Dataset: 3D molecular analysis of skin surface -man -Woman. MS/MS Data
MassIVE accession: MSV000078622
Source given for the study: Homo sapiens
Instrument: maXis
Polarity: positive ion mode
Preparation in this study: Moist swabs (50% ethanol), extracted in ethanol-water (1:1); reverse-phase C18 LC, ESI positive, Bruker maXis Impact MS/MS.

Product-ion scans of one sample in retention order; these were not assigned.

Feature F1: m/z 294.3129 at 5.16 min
strong (>30%): 101.9451 121.0262 142.1223 158.9725 160.1319 237.2333 247.9863 250.9623 251.9467 253.0089 256.2791 261.0276 274.2219 275.9643 292.2001
medium (5-30%): 274.9440

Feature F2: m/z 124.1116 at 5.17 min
strong (>30%): 122.0941
medium (5-30%): 103.9558 105.9533 106.0640 107.0691 107.0848 121.0875

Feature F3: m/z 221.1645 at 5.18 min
strong (>30%): 107.0066 109.0955 113.9595 121.0787 131.9664 141.9610 161.0969 164.9225 175.0539 179.1398 180.9949 182.9057 198.9521 201.0710 216.9754 219.1149 219.1495 219.1761

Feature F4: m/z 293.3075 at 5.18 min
strong (>30%): 100.0833 101.0550 102.0898 116.0527 140.1011 142.1206 160.1325 160.1493 161.0578 182.9542 199.9919 211.0610 235.0473 263.8705 265.9917 273.2180 274.2219 291.1230

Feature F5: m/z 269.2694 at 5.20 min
strong (>30%): 110.0910 113.0226 135.0019 143.0726 162.0857 167.1220 238.9367 267.1578

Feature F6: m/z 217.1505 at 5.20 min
strong (>30%): 112.0748 157.1564 160.9857 215.0453

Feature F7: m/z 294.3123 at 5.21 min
strong (>30%): 154.1627 160.1351 169.0178 182.9110 227.9454 233.0017 235.9998 272.0089
medium (5-30%): 201.1555

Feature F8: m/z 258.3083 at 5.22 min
strong (>30%): 109.1037 130.0805 133.0886 155.9888 162.0528 173.1531 188.1385 191.0232 198.0018 202.1161 213.0716 213.9583 223.0843 239.0847 256.2917
medium (5-30%): 199.0334

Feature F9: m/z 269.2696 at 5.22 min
strong (>30%): 133.0863 179.0433 180.9465 185.9697 206.0269 209.0681 209.1112 221.0384 222.0305 229.2148 252.8915 267.1642

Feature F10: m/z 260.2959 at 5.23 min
strong (>30%): 132.0773 133.0861 146.0950
medium (5-30%): 147.0988 197.0928 217.0894 221.0147 221.1212 258.2510

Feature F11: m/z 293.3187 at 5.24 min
strong (>30%): 140.1084 145.0977 160.1306 291.1649
medium (5-30%): 142.1221 177.1236 231.1376 273.2217 274.2216
weak (<5%): 281.8252

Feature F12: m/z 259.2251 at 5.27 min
strong (>30%): 107.0826 133.0839 147.0986 157.9905 185.0564 189.1659 199.9972 220.9821 239.0783 257.1586 257.2512
medium (5-30%): 185.0320 192.9390

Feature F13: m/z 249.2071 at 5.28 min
strong (>30%): 209.1136
medium (5-30%): 189.1632 205.0456 210.1198 215.1064 224.1232 232.0883
weak (<5%): 206.0754 207.1765 210.2348 227.1230 229.0671 234.7420 247.1720

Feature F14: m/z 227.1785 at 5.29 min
strong (>30%): 195.1378 209.1125
medium (5-30%): 96.0832 111.0764 117.9745 142.9654 149.1302 156.9718 177.1262 179.0512 182.1287 183.0670 185.1105 186.9504 196.1359 210.1165 219.0903 225.0617

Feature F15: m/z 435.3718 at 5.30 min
strong (>30%): 209.1136 249.1468
medium (5-30%): 210.1153 250.1485 251.1525
weak (<5%): 103.0347 217.8699 221.2811 227.1530 308.1378 373.2410 418.9534

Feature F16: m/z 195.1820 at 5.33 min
strong (>30%): 107.0251 107.0865 111.0761 133.0981 142.0606 148.9870 151.0684 151.1091 152.1118 160.0787 163.1006 164.0753 166.8752 167.1431 169.0791 172.0873 177.1261 183.0926

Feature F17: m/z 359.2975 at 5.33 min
strong (>30%): 246.1368 255.1419
medium (5-30%): 135.0039 190.1084 209.1174 218.1240 227.1280 256.1481 257.1326
weak (<5%): 109.1038 135.0793 151.1172 166.9961 199.1154 225.9254 230.1286 247.1536 349.1018

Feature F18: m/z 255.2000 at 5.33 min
strong (>30%): 223.1171 246.1363
medium (5-30%): 136.9635 139.9626 153.1368 162.0807 162.9812 181.1019 197.0428 199.1149 209.0539 209.0827 209.1489 209.1949 211.9811 226.1094 233.1021 247.1661

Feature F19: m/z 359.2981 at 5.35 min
strong (>30%): 246.1361 255.1434
medium (5-30%): 111.0494 132.1036 134.0523 135.0053 172.1024 181.1074 190.1070 209.1206 211.1173 218.1255 227.1284 230.1304 247.1412 256.1582 264.1466 283.1245

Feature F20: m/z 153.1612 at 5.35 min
strong (>30%): 91.0548 97.0627 109.0997 111.0787 113.9617 121.0634 133.1011 151.1140

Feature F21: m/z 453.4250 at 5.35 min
strong (>30%): 153.1267 209.1535 227.1644
medium (5-30%): 93.0694 97.0663 110.0786 135.1210 154.1264 177.1302 195.1475 210.1555 210.1832 228.1639 255.1307 339.7002 343.2015 359.2377 451.2619

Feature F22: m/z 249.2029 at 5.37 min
strong (>30%): 209.1150
medium (5-30%): 97.9885 121.0218 149.0575 164.9532 210.1156 213.1096 225.7670 230.9988 231.2559 234.9680 247.1568
weak (<5%): 233.0840

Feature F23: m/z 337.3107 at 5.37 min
strong (>30%): 151.8298 188.1469 209.1115 249.1407 264.1422 292.9727 302.1879 303.2992 303.7186 306.9554 310.2688 319.2628 320.1166 335.1841 335.2132
medium (5-30%): 135.0030

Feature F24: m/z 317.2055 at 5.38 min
strong (>30%): 315.2243
medium (5-30%): 120.8315 135.0030 162.9279 246.1475 249.1471 253.0375 259.1923 282.2766 289.0974 301.2134 311.1105 314.9687 315.3007
weak (<5%): 301.2963

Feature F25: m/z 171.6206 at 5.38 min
strong (>30%): 120.0192 129.0208 130.0141 130.0421 132.0007 142.0630 150.0113 153.9603 154.9693 160.0758 163.0651
medium (5-30%): 105.0643 121.9802 138.9781 144.0597

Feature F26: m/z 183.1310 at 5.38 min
strong (>30%): 97.9680 108.0196 113.9659 128.0306 130.9968 135.1140 141.9605 142.9561 151.1074 159.9953 160.0708 172.0876
medium (5-30%): 105.0643 108.0899 162.9000 173.8162 173.8608 177.1212

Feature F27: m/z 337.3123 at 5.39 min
strong (>30%): 162.0121 209.1161 213.9407 218.8724 224.9154 249.1434 267.7432 270.9759 275.1184 275.1943 277.0722 283.1124 284.1914 296.7574 312.2691 313.0783 320.1231 335.2198

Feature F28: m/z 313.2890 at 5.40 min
strong (>30%): 161.0941 197.0257 253.7781 262.0698 271.0679 284.0137 284.1847 289.1061 290.1185 291.0003 294.1483 311.1275 311.1663 311.2262

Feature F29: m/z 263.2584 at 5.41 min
strong (>30%): 153.1267 173.0508 195.9631 203.1638 210.1915 221.0720 222.0125 223.0722 224.0211 228.9436 242.8958 255.0507 261.1288 261.2394
medium (5-30%): 176.1134

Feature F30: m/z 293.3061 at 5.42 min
strong (>30%): 112.1084 140.0989 273.2180 284.7115
medium (5-30%): 140.0636 142.1197 158.9673 160.1284 198.9715 199.0332 226.9508 246.1876 250.1500 269.0699 270.9792 274.2149 277.2080 291.2311
